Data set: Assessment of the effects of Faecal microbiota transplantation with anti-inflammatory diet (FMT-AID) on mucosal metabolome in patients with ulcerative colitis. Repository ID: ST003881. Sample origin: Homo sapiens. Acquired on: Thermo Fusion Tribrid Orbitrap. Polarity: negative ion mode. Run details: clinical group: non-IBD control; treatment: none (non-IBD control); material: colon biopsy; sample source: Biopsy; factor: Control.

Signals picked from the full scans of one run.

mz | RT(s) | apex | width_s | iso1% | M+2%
784.495 | 423 | 4.5e4 | 9 | 48 | -
196.985 | 423 | 2.1e4 | 20 | - | -
383.193 | 423 | 1.5e4 | 9 | - | -
173.539 | 423 | 1.2e4 | 51 | - | -
840.375 | 423 | 9.2e3 | 7 | - | -
272.967 | 423 | 9.1e3 | 39 | - | -
368.890 | 423 | 7.0e3 | 48 | - | -
241.119 | 425 | 7.1e4 | 12 | - | -
547.289 | 425 | 4.7e4 | 9 | - | -
358.199 | 425 | 3.0e4 | 11 | - | -
349.120 | 425 | 1.4e4 | 12 | - | -
363.120 | 425 | 1.3e4 | 9 | - | -
758.406 | 425 | 1.2e4 | 7 | - | -
203.087 | 425 | 7.1e3 | 21 | - | -
197.082 | 425 | 6.9e3 | 39 | - | -
237.062 | 425 | 5.8e3 | 27 | - | -
582.881 | 425 | 5.7e3 | 21 | - | -
437.849 | 425 | 5.7e3 | 27 | - | -
615.347 | 427 | 2.4e4 | 7 | - | -
233.007 | 427 | 1.9e4 | 14 | - | -
330.204 | 427 | 1.7e4 | 7 | - | -
193.014 | 427 | 1.5e4 | 48 | - | -
159.979 | 427 | 8.8e3 | 105 | - | -
199.001 | 427 | 6.5e3 | 27 | - | -
227.129 | 427 | 5.4e3 | 11 | - | -
544.278 | 429 | 3.4e4 | 11 | 26 | -
606.253 | 429 | 2.2e4 | 7 | - | -
602.316 | 429 | 1.8e4 | 7 | - | -
401.241 | 429 | 1.8e4 | 9 | - | -
517.198 | 429 | 1.4e4 | 9 | - | -
209.046 | 429 | 8.4e3 | 9 | - | -
187.942 | 429 | 8.0e3 | 60 | - | -
202.072 | 429 | 7.4e3 | 85 | - | -
118.051 | 429 | 6.6e3 | 9 | - | -
198.041 | 429 | 5.9e3 | 14 | - | -
466.075 | 429 | 5.6e3 | 23 | - | -
586.252 | 431 | 7.2e4 | 7 | 53 | -
421.137 | 431 | 6.0e4 | 9 | 19 | -
91.013 | 431 | 4.3e4 | 11 | - | -
375.131 | 431 | 2.5e4 | 11 | - | -
